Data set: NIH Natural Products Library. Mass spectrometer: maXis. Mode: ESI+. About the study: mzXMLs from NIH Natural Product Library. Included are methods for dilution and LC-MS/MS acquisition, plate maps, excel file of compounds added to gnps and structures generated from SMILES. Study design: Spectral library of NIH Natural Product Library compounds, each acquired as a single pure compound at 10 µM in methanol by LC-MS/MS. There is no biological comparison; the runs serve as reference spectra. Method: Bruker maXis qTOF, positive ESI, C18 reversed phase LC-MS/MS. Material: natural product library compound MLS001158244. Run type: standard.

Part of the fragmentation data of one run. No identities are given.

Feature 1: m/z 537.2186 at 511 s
++++ 70-100%: 135.122,137.056,141.058,195.040,278.174,318.802,322.340,328.137,369.212,517.248,534.410,535.435
+++ 30-70%: 129.982,137.135,149.129,171.058,172.867,174.083,188.003,197.978,222.955,224.026,226.949,237.111,255.152,256.158,264.167,327.827,357.151,370.209,406.380,410.104,422.285,423.210,433.470,505.460

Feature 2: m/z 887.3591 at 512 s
++++ 70-100%: 217.101,663.408
+++ 30-70%: 645.400,775.532,776.540
++ 10-30%: 118.131,139.032,189.094,218.101,225.070,226.952,264.087,266.157,273.118,320.221,327.150,346.148,362.152,377.209,392.161,420.741,462.367,507.220,551.280,590.305,605.420,607.346,664.402,690.470,692.438,701.435,719.368,777.544,827.572,879.653,881.879

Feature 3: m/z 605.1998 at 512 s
++++ 70-100%: 225.075,493.276
+++ 30-70%: 151.075,161.059,179.069,207.064,494.279,545.377
++ 10-30%: 133.065,189.055,197.079,226.077,321.128,381.149,433.253,434.259,489.320,546.383
+ 0-10%: 107.084,121.062,152.080,163.072,190.060,208.066,281.138,299.147,363.138,377.187,382.153,490.314,491.311,495.282,547.390,549.344,602.437,603.439

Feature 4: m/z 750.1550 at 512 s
++++ 70-100%: 709.379
+++ 30-70%: 710.381,711.376
++ 10-30%: 693.346,695.344,712.379
+ 0-10%: 251.089,333.065,487.177,631.432,694.356,696.355,713.390,747.498

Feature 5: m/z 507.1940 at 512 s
++++ 70-100%: 505.334
+++ 30-70%: 395.229
++ 10-30%: 125.014,144.054,146.978,165.087,168.868,171.068,178.948,182.093,184.878,206.100,221.160,281.102,283.121,288.837,291.002,306.213,308.338,315.152,335.070,372.177,372.369,393.225,394.220,396.239,410.144,421.242,437.237,443.196,443.300,463.364,469.326,486.358,487.403,504.346

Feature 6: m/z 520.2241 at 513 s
++++ 70-100%: 250.144
+++ 30-70%: 149.096,191.108,192.111,232.134,251.142,296.146,297.155
++ 10-30%: 122.955,131.088,133.057,135.097,147.116,161.099,163.112,177.097,179.066,184.889,188.108,190.118,194.857,200.862,208.130,209.079,209.117,210.115,233.155,235.166,270.316,273.915,278.138,362.265,371.157,408.285,461.982,518.349

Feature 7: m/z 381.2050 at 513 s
++++ 70-100%: 107.961,205.024,275.148,282.961,322.126
+++ 30-70%: 118.113,129.998,214.254,254.057,255.136,354.162,368.222

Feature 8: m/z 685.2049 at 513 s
++++ 70-100%: 516.329,628.450
+++ 30-70%: 216.137,244.134,262.143,290.137,308.149,404.204,519.363,574.331,576.351,629.453
++ 10-30%: 188.144,207.135,216.100,234.149,242.114,245.135,251.093,260.131,272.123,288.118,306.133,309.151,326.164,396.247,418.226,433.246,464.222,517.334,520.367,572.385,575.350,577.350,605.405,626.431

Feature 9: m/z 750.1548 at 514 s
++++ 70-100%: 709.378
+++ 30-70%: 710.382,711.377
++ 10-30%: 693.348,695.345,712.380
+ 0-10%: 251.089,331.144,387.206,632.436,653.324,654.324,694.356,713.386,747.498

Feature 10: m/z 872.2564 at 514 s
++++ 70-100%: 326.172,372.181,812.529,813.543
+++ 30-70%: 231.099,259.093,280.167,298.179,299.177,317.174,345.182,390.192,619.432,700.500,752.502,814.556,815.563
++ 10-30%: 277.100,305.093,306.108,308.164,323.112,344.186,345.156,349.174,354.175,580.373,640.367,644.415,700.462,701.431,753.513,755.537,811.588,812.616,870.591

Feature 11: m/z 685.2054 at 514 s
++++ 70-100%: 516.329,519.366,628.452
+++ 30-70%: 174.129,216.137,234.150,244.133,251.094,262.145,272.131,308.151,400.236,404.203,520.364,574.329,576.341,626.439
++ 10-30%: 161.057,169.938,188.145,216.097,248.121,280.155,290.136,328.115,344.184,407.239,433.251,464.225,489.312,521.376,572.386,627.413,629.461,683.427,683.498

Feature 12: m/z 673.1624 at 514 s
++++ 70-100%: 605.405
+++ 30-70%: 606.403
++ 10-30%: 161.058,179.071,207.062,225.075,433.255,493.274,545.383,546.384,607.402
+ 0-10%: 96.124,112.941,158.962,162.060,163.084,173.055,183.916,198.186,279.128,311.283,321.133,375.013,403.789,411.266,412.939,469.477,479.318,489.336,531.297,563.310,602.438,602.500,603.445,606.729,608.407

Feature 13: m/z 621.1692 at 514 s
++++ 70-100%: 618.446,619.399,619.442
+++ 30-70%: 135.115,170.016,191.069,213.012,215.123,216.067,223.178,226.958,232.123,242.962,289.196,292.178,310.333,310.912,311.298,316.213,321.198,323.331,344.026,345.142,371.152,377.198,390.459,409.138,410.161,420.326,438.770,471.333,476.411,489.546,577.403,617.567,619.477

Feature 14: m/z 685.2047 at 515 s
++++ 70-100%: 519.362,628.451
+++ 30-70%: 308.148,516.328,520.366,626.421
++ 10-30%: 216.138,217.122,234.147,235.136,242.113,244.133,251.090,262.139,266.135,278.138,290.138,306.129,309.155,344.177,402.189,404.201,407.237,489.309,491.725,514.320,515.788,517.348,521.373,574.340,576.364,577.352,626.436,626.453,629.452,683.510

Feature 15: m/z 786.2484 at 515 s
++++ 70-100%: 300.159,328.155,346.166,726.491,727.512
+++ 30-70%: 122.096,254.155,272.161,282.149,318.171,365.175,442.222,554.338,614.369,615.376,666.468,705.550
++ 10-30%: 147.080,171.078,216.096,226.159,226.951,227.139,227.163,255.151,273.149,301.156,305.146,310.143,319.177,329.151,502.239,593.416,617.410,670.440,728.523

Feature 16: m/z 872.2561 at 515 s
++++ 70-100%: 298.181,305.098,326.173,813.542
+++ 30-70%: 131.086,252.172,259.096,277.108,280.171,282.188,308.163,309.161,323.111,336.157,345.192,354.176,362.157,372.178,373.183,390.193,605.401,640.375,641.393,703.432,753.529,755.550,812.528,814.553,815.568
++ 10-30%: 231.103,280.146,299.177,327.175,344.181,700.388,752.502

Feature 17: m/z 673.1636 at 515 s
++++ 70-100%: 605.398
+++ 30-70%: 207.063,225.074,545.384,606.408
++ 10-30%: 133.063,161.059,226.084,226.950,433.252,493.276,546.391,602.443,607.417,670.428
+ 0-10%: 146.051,179.946,189.054,198.082,207.996,211.056,225.032,274.163,295.112,298.194,299.137,322.145,335.210,373.085,385.997,489.309,545.294,603.431,603.465,628.568,659.507

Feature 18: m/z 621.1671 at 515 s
++++ 70-100%: 421.285,553.395
+++ 30-70%: 129.992,209.907,226.081,235.102,240.961,242.953,255.239,265.954,304.086,308.178,311.291,313.258,320.222,336.172,352.805,396.227,409.147,419.974,461.367,485.364,508.329,539.426,541.680,552.302,558.489,598.687,611.441,617.415,619.381,619.396,619.414,619.434,619.515,619.627

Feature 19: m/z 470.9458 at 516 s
++++ 70-100%: 172.115
+++ 30-70%: 116.053,158.096,160.113,174.122,222.107,250.114,288.233,316.224,469.391
++ 10-30%: 117.060,119.082,125.059,128.140,130.065,130.979,131.081,132.058,150.054,172.143,173.117,174.083,191.089,204.106,205.986,206.120,225.827,232.133,245.833,289.887,305.101,311.289,316.249,344.223,359.699,362.236

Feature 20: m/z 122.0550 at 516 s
++++ 70-100%: 106.064
+++ 30-70%: 120.084
++ 10-30%: 107.072,108.081

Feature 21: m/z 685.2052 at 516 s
++++ 70-100%: 519.366
+++ 30-70%: 216.098,216.135,244.135,308.150,335.216,404.203,514.315,516.331,520.368,576.347,628.455,629.458,683.497
++ 10-30%: 205.085,218.154,220.138,233.087,234.151,248.128,262.141,288.125,290.143,306.132,344.182,386.194,407.240,408.234,464.230,521.363,571.380,574.330,575.330,577.364,626.440,627.455

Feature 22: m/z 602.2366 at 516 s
++++ 70-100%: 225.076
+++ 30-70%: 207.065,545.383
++ 10-30%: 133.065,151.074,161.060,179.070,189.055,433.257,488.299,490.312,493.275,600.423
+ 0-10%: 105.073,162.063,163.073,197.081,226.078,281.138,299.146,321.129,376.172,378.187,379.193,381.143,489.315,491.313,494.279,546.381

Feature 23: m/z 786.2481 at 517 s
++++ 70-100%: 122.097,254.154,300.161,346.167,726.491
+++ 30-70%: 272.164,282.149,318.170,328.153,347.168,442.217,554.342,614.367,727.497
++ 10-30%: 123.093,124.085,216.100,222.144,226.161,227.144,255.143,273.158,283.148,301.161,310.149,364.177,443.221,498.282,531.291,555.347,615.371,666.470,674.385,675.391,705.542,728.519

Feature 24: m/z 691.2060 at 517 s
++++ 70-100%: 251.090
+++ 30-70%: 233.081,688.470,689.484
++ 10-30%: 159.079,189.092,205.085,206.089,215.064,252.097,269.104,610.460,628.446,629.451,631.416,632.445,687.439
+ 0-10%: 161.097,187.077,200.080,223.099,234.083,238.145,244.134,248.127,256.152,348.142,407.163,498.340,519.295,520.315,576.347,579.310,629.493,630.488,633.432

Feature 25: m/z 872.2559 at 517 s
++++ 70-100%: 326.179,372.181
+++ 30-70%: 226.952,259.100,280.167,298.178,305.101,308.166,323.115,354.172,390.188,640.386,641.412,643.423,812.521,813.546
++ 10-30%: 303.161,309.157,327.175,344.194,433.220,433.310,461.302,580.344,586.320,605.421,619.434,692.482,700.487,753.537,754.520,787.509,812.627,814.549,815.570,870.603

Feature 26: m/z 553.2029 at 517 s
++++ 70-100%: 550.630,551.625
+++ 30-70%: 128.955,129.983,283.264,311.296,340.911,469.263,471.166,551.355
++ 10-30%: 111.041,126.962,133.989,155.087,197.982,200.956,215.854,289.349,296.334,298.352,299.336,323.128,360.099,386.173,390.231,407.928,409.316,412.232,481.260,482.282,497.368,512.421,522.636,545.025,550.545

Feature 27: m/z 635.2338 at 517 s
++++ 70-100%: 523.320,633.435
+++ 30-70%: 226.953,521.302,524.315
++ 10-30%: 158.959,161.057,162.066,165.134,226.150,233.089,264.113,284.266,297.109,298.363,311.296,312.306,316.153,335.198,345.905,385.336,391.180,393.202,409.181,410.197,411.189,412.200,469.910,498.332,505.315,522.313,550.442,578.839,601.081,615.458,631.455

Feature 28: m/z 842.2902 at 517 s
++++ 70-100%: 254.157,259.146,282.145,300.162,346.166,611.408,782.569,783.588
+++ 30-70%: 175.122,177.108,179.101,205.085,216.097,226.950,245.148,261.072,272.168,301.157,303.157,305.161,318.173,362.213,432.937,433.240,558.292,566.276,605.374,610.413,662.972,670.416,730.452,762.519,774.510,785.592,840.520,840.734

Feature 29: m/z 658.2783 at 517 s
++++ 70-100%: 207.065,225.076,434.253,545.308,546.372
+++ 30-70%: 161.059,179.069,226.080,547.371,549.328,601.441,656.474
++ 10-30%: 154.065,160.943,180.114,181.053,189.059,197.003,197.982,210.833,243.089,265.107,298.266,322.037,322.123,331.188,416.185,436.240,437.214,439.221,548.380,550.349,587.438,655.412,656.491,656.542

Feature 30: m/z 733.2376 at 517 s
++++ 70-100%: 279.089,449.214,561.335
+++ 30-70%: 161.095,207.100,235.099,562.341,621.356,673.469,674.474,730.517,731.519
++ 10-30%: 95.075,158.964,159.083,173.096,197.970,217.095,226.946,233.085,261.070,265.960,337.090,391.283,397.106,431.213,450.215,477.321,506.277,561.432,603.357,605.451,622.380,632.451,641.669,693.898
